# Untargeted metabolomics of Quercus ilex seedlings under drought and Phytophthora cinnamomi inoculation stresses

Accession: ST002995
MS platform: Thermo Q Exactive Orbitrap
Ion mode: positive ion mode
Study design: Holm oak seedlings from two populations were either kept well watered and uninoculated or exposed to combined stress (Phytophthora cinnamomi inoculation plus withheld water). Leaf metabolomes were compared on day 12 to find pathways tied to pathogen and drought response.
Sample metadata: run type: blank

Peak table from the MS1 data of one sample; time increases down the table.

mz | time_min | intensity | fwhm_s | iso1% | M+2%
149.0182 | 7.37 | 3.4e5 | 8 | - | -
241.1406 | 7.38 | 1.5e6 | 4 | 13 | -
209.1144 | 7.38 | 9.6e5 | 4 | 14 | -
237.1456 | 7.40 | 4.2e5 | 6 | - | -
252.1566 | 7.40 | 1.9e5 | 2 | - | -
230.1747 | 7.41 | 1.9e5 | 3 | - | -
133.1009 | 7.42 | 2.5e5 | 6 | - | -
325.2481 | 7.43 | 3.7e5 | 3 | - | -
157.0493 | 7.43 | 2.3e5 | 2 | - | -
347.2300 | 7.43 | 9.5e5 | 3 | 19 | -
183.1011 | 7.43 | 2.2e5 | 5 | - | -
363.1772 | 7.45 | 2.2e5 | 3 | - | -
159.0155 | 7.46 | 4.0e5 | 3 | - | -
236.1617 | 7.46 | 2.3e5 | 4 | - | -
214.1798 | 7.46 | 2.1e5 | 3 | - | -
268.1880 | 7.47 | 3.5e5 | 4 | - | -
130.9650 | 7.48 | 7.5e5 | 28 | - | -
116.9821 | 7.48 | 4.6e5 | 6 | - | -
157.0493 | 7.48 | 2.5e5 | 3 | - | -
225.1093 | 7.49 | 1.1e6 | 4 | - | -
191.0236 | 7.49 | 5.5e5 | 161 | - | -
116.9901 | 7.49 | 4.1e5 | 3 | - | -
149.0181 | 7.49 | 3.8e5 | 6 | - | -
203.1274 | 7.49 | 5.2e5 | 3 | - | -
236.2216 | 7.50 | 2.0e5 | 3 | - | -
229.1195 | 7.51 | 3.1e5 | 3 | - | -
399.1772 | 7.52 | 7.1e5 | 3 | 27 | -
191.1638 | 7.52 | 4.6e5 | 4 | - | -
192.1379 | 7.52 | 2.5e5 | 7 | - | -
109.0645 | 7.52 | 2.1e5 | 8 | - | -
179.1036 | 7.52 | 5.2e5 | 3 | - | -
139.1115 | 7.53 | 3.9e5 | 5 | - | -
251.1249 | 7.53 | 9.6e5 | 3 | 15 | -
157.1221 | 7.53 | 2.9e5 | 4 | - | -
229.1434 | 7.54 | 2.4e5 | 3 | - | -
199.9376 | 7.54 | 1.9e5 | 210 | - | -
159.0156 | 7.54 | 3.8e5 | 7 | - | -
295.1513 | 7.54 | 2.0e5 | 5 | - | -
238.1773 | 7.55 | 4.4e5 | 3 | - | -
149.0183 | 7.57 | 3.6e5 | 4 | - | -
218.9938 | 7.59 | 2.0e5 | 267 | - | -
157.0494 | 7.59 | 2.6e5 | 12 | - | -
223.1299 | 7.60 | 3.4e5 | 7 | - | -
325.1406 | 7.61 | 7.8e5 | 3 | 20 | -
116.9900 | 7.61 | 4.3e5 | 66 | - | -
209.1509 | 7.61 | 3.6e5 | 4 | - | -
241.1405 | 7.61 | 3.6e5 | 5 | - | -
199.1299 | 7.62 | 2.5e5 | 6 | - | -
116.9814 | 7.62 | 4.7e5 | 20 | - | -
171.9917 | 7.62 | 2.3e5 | 111 | - | -
177.0543 | 7.63 | 1.7e6 | 3 | 11 | -
149.0229 | 7.63 | 1.6e6 | 2 | - | -
223.0962 | 7.63 | 1.2e6 | 3 | 15 | -
163.0387 | 7.63 | 5.3e5 | 4 | - | -
181.0492 | 7.63 | 3.7e5 | 4 | - | -
268.1539 | 7.63 | 2.1e5 | 2 | - | -
427.1934 | 7.64 | 1.9e5 | 3 | - | -
149.0341 | 7.66 | 1.9e5 | 16 | - | -
183.1006 | 7.69 | 1.9e5 | 10 | - | -
127.0344 | 7.70 | 2.4e5 | 331 | - | -
395.1671 | 7.70 | 2.0e5 | 4 | - | -
185.9885 | 7.71 | 1.9e5 | 161 | - | -
245.1744 | 7.71 | 1.9e5 | 2 | - | -
239.1249 | 7.72 | 4.2e5 | 4 | - | -
157.0494 | 7.72 | 2.4e5 | 5 | - | -
311.1824 | 7.72 | 1.9e5 | 4 | - | -
186.2213 | 7.73 | 3.5e5 | 3 | - | -
121.1010 | 7.73 | 2.0e5 | 175 | - | -
227.9562 | 7.73 | 3.6e5 | 347 | - | -
116.9817 | 7.74 | 4.8e5 | 16 | - | -
262.9066 | 7.74 | 3.7e5 | 218 | - | -
207.1381 | 7.74 | 2.5e5 | 19 | - | -
109.0646 | 7.74 | 2.3e5 | 6 | - | -
139.0543 | 7.75 | 1.6e6 | 277 | - | -
149.0180 | 7.75 | 4.4e5 | 16 | - | -
241.1194 | 7.75 | 2.4e5 | 3 | - | -
254.1723 | 7.75 | 3.3e5 | 2 | - | -
261.1094 | 7.76 | 2.9e5 | 3 | - | -
109.0644 | 7.77 | 2.1e5 | 2 | - | -
253.1406 | 7.78 | 2.1e5 | 6 | - | -
157.0495 | 7.79 | 2.5e5 | 39 | - | -
153.0544 | 7.80 | 2.9e5 | 21 | - | -
109.0645 | 7.80 | 1.9e5 | 2 | - | -
116.9815 | 7.81 | 4.7e5 | 7 | - | -
176.9825 | 7.81 | 2.3e5 | 218 | - | -
425.1564 | 7.81 | 2.0e5 | 3 | - | -
241.1770 | 7.82 | 5.7e5 | 5 | - | -
261.1457 | 7.82 | 1.9e5 | 6 | - | -
207.1380 | 7.84 | 2.4e5 | 6 | - | -
193.1193 | 7.84 | 2.3e5 | 4 | - | -
130.9650 | 7.85 | 7.4e5 | 12 | - | -
109.0646 | 7.87 | 2.2e5 | 6 | - | -
195.1351 | 7.87 | 2.2e5 | 11 | - | -
307.0852 | 7.87 | 1.9e5 | 2 | - | -
277.1407 | 7.89 | 5.1e5 | 4 | - | -
151.9494 | 7.90 | 6.2e5 | 222 | - | -
307.0961 | 7.90 | 7.9e5 | 4 | 22 | -
329.0780 | 7.91 | 1.1e6 | 4 | 21 | -
172.1693 | 7.91 | 9.5e5 | 3 | - | -
427.1722 | 7.91 | 3.0e5 | 3 | - | -
278.0276 | 7.91 | 2.9e5 | 4 | - | -
116.9815 | 7.92 | 5.0e5 | 7 | - | -
194.1513 | 7.92 | 3.1e5 | 3 | - | -
256.0456 | 7.92 | 2.4e5 | 3 | - | -
195.1014 | 7.92 | 1.9e5 | 8 | - | -
167.0126 | 7.92 | 7.1e5 | 124 | - | -
231.1351 | 7.93 | 2.3e5 | 3 | - | -
116.9822 | 7.95 | 4.8e5 | 8 | - | -
266.1723 | 7.96 | 1.4e6 | 3 | 16 | -
244.1904 | 7.96 | 1.2e6 | 3 | 14 | -
226.1798 | 7.96 | 8.0e5 | 3 | - | -
235.1663 | 7.96 | 4.5e5 | 3 | - | -
167.0492 | 7.96 | 3.2e5 | 225 | - | -
188.9782 | 7.96 | 2.1e5 | 153 | - | -
98.9610 | 7.96 | 3.2e5 | 54 | - | -
141.9832 | 7.96 | 2.5e5 | 156 | - | -
207.1375 | 7.99 | 2.5e5 | 10 | - | -
219.1380 | 8.01 | 2.2e5 | 3 | - | -
240.0508 | 8.01 | 2.2e5 | 2 | - | -
305.1718 | 8.02 | 2.6e5 | 4 | - | -
353.1353 | 8.02 | 2.0e5 | 2 | - | -
298.1776 | 8.02 | 7.0e5 | 4 | 20 | -
149.0182 | 8.02 | 5.0e5 | 20 | - | -
262.0328 | 8.02 | 3.3e5 | 4 | - | -
243.1951 | 8.02 | 3.3e5 | 3 | - | -
266.1514 | 8.03 | 6.6e5 | 4 | - | -
268.1880 | 8.03 | 3.0e5 | 3 | - | -
165.1271 | 8.03 | 1.5e6 | 3 | 13 | -
187.1090 | 8.03 | 5.7e5 | 3 | - | -
267.1561 | 8.03 | 2.2e5 | 8 | - | -
273.2532 | 8.03 | 2.2e5 | 3 | - | -
247.1301 | 8.04 | 4.0e5 | 4 | - | -
211.1691 | 8.04 | 2.3e5 | 8 | - | -
116.9815 | 8.07 | 5.3e5 | 14 | - | -
177.9574 | 8.08 | 2.5e5 | 147 | - | -
109.0646 | 8.08 | 2.3e5 | 15 | - | -
241.1406 | 8.09 | 7.6e5 | 3 | - | -
226.1223 | 8.09 | 2.2e5 | 3 | - | -
140.9955 | 8.09 | 5.3e5 | 185 | - | -
115.0387 | 8.09 | 2.6e5 | 15 | - | -
248.1042 | 8.09 | 2.5e5 | 3 | - | -
172.1693 | 8.10 | 4.1e5 | 3 | - | -
265.0227 | 8.10 | 3.2e5 | 134 | - | -
130.9649 | 8.12 | 6.4e5 | 3 | - | -
139.9877 | 8.12 | 5.7e5 | 175 | - | -
210.1849 | 8.12 | 2.1e5 | 3 | - | -
217.1431 | 8.14 | 9.5e5 | 3 | - | -
98.9610 | 8.14 | 3.1e5 | 5 | - | -
116.9816 | 8.15 | 5.4e5 | 5 | - | -
217.0679 | 8.16 | 1.5e6 | 165 | - | -
186.9807 | 8.16 | 1.3e6 | 209 | - | -
183.0802 | 8.16 | 3.8e5 | 3 | - | -
140.9615 | 8.16 | 3.2e5 | 258 | - | -
207.1380 | 8.17 | 2.6e5 | 20 | - | -
130.9649 | 8.18 | 6.0e5 | 4 | - | -
116.9817 | 8.18 | 5.3e5 | 6 | - | -
153.9482 | 8.18 | 4.0e5 | 203 | - | -
149.0181 | 8.20 | 4.1e5 | 4 | - | -
262.1774 | 8.21 | 7.8e5 | 3 | - | -
235.1300 | 8.21 | 3.0e5 | 4 | - | -
195.1379 | 8.21 | 2.1e5 | 2 | - | -
240.1955 | 8.22 | 2.9e5 | 3 | - | -
130.9650 | 8.22 | 7.4e5 | 98 | - | -
397.1828 | 8.22 | 5.5e5 | 3 | - | -
149.0181 | 8.23 | 4.6e5 | 4 | - | -
264.0550 | 8.23 | 2.1e5 | 15 | - | -
167.1427 | 8.24 | 2.2e5 | 13 | - | -
116.9815 | 8.25 | 6.0e5 | 7 | - | -
487.2869 | 8.25 | 2.0e5 | 3 | - | -
263.0558 | 8.25 | 1.6e6 | 17 | - | -
253.1406 | 8.25 | 3.4e5 | 3 | - | -
142.9909 | 8.25 | 2.7e5 | 125 | - | -
271.1875 | 8.26 | 2.8e5 | 5 | - | -
231.0472 | 8.27 | 3.2e5 | 167 | - | -
223.0633 | 8.27 | 5.0e5 | 18 | - | -
153.1272 | 8.27 | 4.6e5 | 5 | - | -
209.1536 | 8.27 | 3.9e5 | 4 | - | -
179.1067 | 8.27 | 2.3e5 | 5 | - | -
193.1195 | 8.28 | 7.5e5 | 3 | - | -
149.0182 | 8.28 | 5.0e5 | 6 | - | -
171.1376 | 8.28 | 3.8e5 | 5 | - | -
327.0076 | 8.28 | 2.2e5 | 4 | - | -
235.1676 | 8.28 | 2.2e5 | 19 | - | -
350.9866 | 8.28 | 2.6e5 | 4 | - | -
348.9896 | 8.29 | 3.4e5 | 4 | - | -
127.0152 | 8.29 | 3.0e5 | 267 | - | -
109.0644 | 8.29 | 2.1e5 | 6 | - | -
215.1638 | 8.31 | 2.2e5 | 4 | - | -
237.1456 | 8.32 | 6.1e5 | 5 | - | -
317.1355 | 8.32 | 4.2e5 | 4 | - | -
127.1115 | 8.32 | 2.0e5 | 13 | - | -
116.9815 | 8.33 | 5.4e5 | 5 | - | -
172.1693 | 8.33 | 2.7e5 | 3 | - | -
153.0544 | 8.35 | 2.6e5 | 47 | - | -
163.0387 | 8.36 | 1.2e6 | 4 | - | -
237.1119 | 8.36 | 5.0e5 | 3 | - | -
174.1308 | 8.36 | 6.2e5 | 3 | - | -
173.9846 | 8.37 | 2.0e6 | 20 | - | -
160.0053 | 8.37 | 1.3e6 | 242 | - | -
186.0451 | 8.37 | 2.2e5 | 174 | - | -
